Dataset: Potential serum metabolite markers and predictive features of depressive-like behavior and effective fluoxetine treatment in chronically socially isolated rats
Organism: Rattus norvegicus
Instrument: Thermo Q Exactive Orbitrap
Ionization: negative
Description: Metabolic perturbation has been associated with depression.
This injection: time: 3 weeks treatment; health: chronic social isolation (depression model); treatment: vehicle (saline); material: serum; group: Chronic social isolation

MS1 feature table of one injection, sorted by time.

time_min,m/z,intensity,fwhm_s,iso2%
15.85,125.8744,1.8e4,16,-
15.85,208.9742,1.8e4,16,-
15.85,98.9651,1.7e4,13,-
15.85,164.9358,1.7e4,13,-
15.85,260.8733,1.7e4,13,-
15.85,241.9164,1.6e4,36,-
15.85,254.9168,1.6e4,16,-
15.85,181.9386,1.4e4,16,-
15.85,168.8373,1.0e4,20,-
15.85,63.9925,8.8e3,82,-
15.85,112.0054,8.7e3,30,-
15.85,218.8914,7.0e3,26,-
15.90,231.9319,2.0e5,215,-
15.90,118.9054,1.7e5,145,-
15.90,187.1208,1.2e5,26,-
15.90,203.1044,4.1e4,13,-
15.90,129.0206,3.8e4,76,-
15.90,128.8794,3.7e4,79,-
15.90,336.8587,3.6e4,56,-
15.90,197.8905,2.7e4,23,-
15.90,186.9302,2.6e4,16,-
15.90,89.0426,2.0e4,16,-
15.90,154.9198,1.8e4,13,-
15.90,234.9548,1.7e4,50,-
15.90,230.1148,1.5e4,13,-
15.90,270.1459,1.2e4,20,-
15.90,265.1478,1.1e4,73,-
15.90,298.9431,1.0e4,16,-
15.96,75.0089,3.7e5,20,-
15.96,101.0254,3.3e5,46,-
15.96,274.1409,2.6e5,13,-
15.96,154.0632,1.9e5,10,-
15.96,229.9373,1.3e4,125,-
15.96,164.8918,1.1e4,49,-
15.96,130.9587,9.2e3,20,-
16.01,126.9372,3.1e5,36,-
16.01,89.0028,7.7e4,43,-
16.06,88.0412,1.3e4,82,-
16.06,141.0569,9.1e3,73,-
16.12,110.0736,4.1e5,20,-
16.12,137.0367,1.4e5,10,-
16.12,89.0476,7.7e4,69,-
16.12,66.0097,6.4e4,102,-
16.12,89.0160,5.8e4,33,-
16.12,399.1008,3.5e4,20,-
16.12,244.0939,2.5e4,13,-
16.12,222.0375,2.3e4,16,-
16.12,214.0183,1.6e4,16,-
16.12,84.9436,1.2e4,43,-
16.12,95.0257,7.3e3,33,-
16.17,155.0603,4.5e5,13,-
16.17,331.1134,4.1e5,13,-
16.17,162.0711,3.3e5,13,-
16.17,222.0500,3.2e5,20,-
16.17,318.1427,3.0e5,13,-
16.17,135.0311,2.2e5,69,-
16.17,253.9870,2.1e5,13,-
16.17,217.0581,2.1e5,16,-
16.17,340.1245,1.4e5,13,-
16.17,118.0425,1.4e5,13,-
16.17,162.0772,1.4e5,13,-
16.17,118.0816,1.2e5,13,-
16.17,136.0528,1.1e5,13,-
16.17,147.0311,8.2e4,16,-
16.17,93.0467,7.9e4,13,-
16.17,133.0154,7.3e4,16,-
16.17,294.9899,6.5e4,13,-
16.17,274.0115,5.5e4,20,-
16.17,108.0579,5.3e4,13,-
16.17,190.0396,5.3e4,13,-
16.17,363.0508,5.0e4,16,-
16.17,209.9977,3.9e4,16,-
16.17,282.0050,3.9e4,13,-
16.17,100.0576,3.3e4,13,-
16.17,508.1646,2.9e4,13,-
16.17,262.9979,2.6e4,13,-
16.17,109.0420,2.5e4,39,-
16.17,192.0367,2.2e4,13,-
16.17,268.0548,2.0e4,13,-
16.17,284.0022,2.0e4,13,-
16.17,315.9661,1.8e4,13,-
16.17,409.0563,1.8e4,13,-
16.17,255.9875,1.8e4,10,-
16.17,252.0297,1.5e4,13,-
16.17,268.0427,1.3e4,16,-
16.17,116.0447,1.2e4,46,-
16.17,86.0253,1.1e4,53,-
16.17,127.9406,1.0e4,63,-
16.17,299.9922,9.7e3,13,-
16.23,212.0213,5.7e4,23,-
16.23,231.0610,5.7e4,16,-
16.23,226.0699,3.9e4,13,-
16.23,248.0510,3.0e4,20,-
16.23,176.0450,1.8e4,13,-
16.23,216.1357,1.6e4,16,-
16.23,408.1115,1.4e4,16,-
16.23,144.0313,1.3e4,39,-
16.23,127.0046,1.3e4,59,-
16.23,166.0518,1.1e4,257,-
16.23,129.9374,1.0e4,30,-
16.23,245.9476,7.3e3,63,-
16.28,101.0254,3.1e5,23,-
16.28,91.0293,2.7e5,49,-
16.28,239.0401,1.1e5,26,-
16.28,266.0756,5.4e4,20,-
16.28,72.9932,3.4e4,432,-
16.28,73.0296,3.0e4,119,-
16.28,232.9318,2.3e4,63,-
16.28,290.0369,2.2e4,23,-
16.28,89.0414,1.6e4,40,-
16.28,275.0872,1.5e4,23,-
16.28,321.9743,1.3e4,16,-
16.28,121.0722,9.7e3,43,-
16.34,146.9671,2.6e5,13,-
16.34,71.0139,1.1e5,13,-
16.34,134.8663,9.7e4,13,-
16.34,260.1250,4.5e4,13,-
16.34,119.9482,3.9e4,13,-
16.34,243.9581,1.9e4,23,-
16.34,89.0386,1.6e4,66,-
16.34,118.0605,1.1e4,161,-
16.40,132.8690,1.7e5,17,-
16.40,86.0002,1.4e5,23,-
16.40,147.9403,1.2e4,128,-
16.45,269.0878,1.0e5,39,-
16.45,194.0828,2.1e4,115,-
16.45,160.9553,1.1e4,26,-
16.45,540.3304,7.9e3,36,-
16.50,219.1102,4.5e5,13,-
16.50,138.0946,4.1e5,13,-
16.50,241.0921,3.9e5,16,-
16.50,174.1026,3.5e5,13,-
16.50,393.2216,2.3e5,10,-
16.50,263.1360,1.4e5,13,-
16.50,369.1978,1.1e5,13,-
16.50,319.0344,9.4e4,16,-
16.50,182.1100,8.0e4,13,-
16.50,273.0290,7.7e4,16,-
16.50,285.1179,6.0e4,16,-
16.50,229.1182,3.7e4,13,-
16.50,114.0573,3.7e4,16,-
16.50,251.1001,3.0e4,13,-
16.50,309.0790,1.6e4,16,-
16.50,185.1190,1.6e4,198,-
16.50,204.0485,1.1e4,26,-
16.50,192.9333,1.0e4,376,-
16.50,152.0363,1.0e4,125,-
16.50,387.0217,9.6e3,13,-
16.56,173.0969,1.3e5,13,-
16.56,89.0161,5.4e4,39,-
16.56,209.0815,3.9e4,13,-
16.56,143.0724,2.6e4,95,-
16.56,383.1925,2.4e4,10,-
16.56,236.1001,1.9e4,16,-
16.56,258.0817,1.6e4,16,-
16.56,257.0658,1.3e4,13,-
16.56,165.0314,7.7e3,79,-
16.61,129.0572,4.0e5,20,-
16.61,202.1203,1.3e5,13,-
16.61,280.0915,9.5e4,13,-
16.61,66.0097,5.3e4,376,-
16.61,169.0763,4.7e4,13,-
16.61,100.0050,2.0e4,96,-
16.61,112.9910,1.2e4,56,-
16.61,352.8533,1.1e4,33,-
16.61,77.0157,9.8e3,59,-
16.61,209.0560,8.6e3,30,-
16.67,189.1252,2.3e5,13,-
16.67,236.0655,1.5e5,16,-
16.67,253.0556,1.0e5,13,-
16.67,314.0081,4.8e4,13,-
16.67,226.0369,2.3e4,13,-
16.67,99.9266,8.2e3,33,-
16.67,94.0055,7.3e3,59,-
16.72,335.1573,1.7e4,16,-
16.72,568.3618,8.1e3,119,-
16.78,174.0028,3.4e5,16,-
16.78,86.0002,1.3e5,30,-
16.78,219.1355,1.0e5,13,-
16.78,89.0475,8.6e4,20,-
16.78,146.9842,4.6e4,16,-
16.78,178.9212,4.1e4,13,-
16.78,129.0206,3.3e4,26,-
16.78,164.9484,1.2e4,23,-
16.83,89.0033,7.1e4,16,-
16.83,91.0030,3.2e4,26,-
16.83,262.9894,2.6e4,16,-
16.83,220.0080,1.5e4,69,-
16.83,116.0447,8.2e3,112,-
16.83,186.0237,7.0e3,89,-
16.89,89.0225,4.2e5,46,-
16.89,203.0574,1.6e4,13,-
16.89,77.0157,1.1e4,26,-
16.89,136.0344,9.0e3,33,-
16.89,80.9172,8.8e3,26,-
16.89,164.0363,8.1e3,46,-
16.94,129.0570,4.2e5,36,-
16.94,75.0090,3.7e5,26,-
16.94,126.9372,3.3e5,30,-
16.94,291.0284,3.3e5,13,4
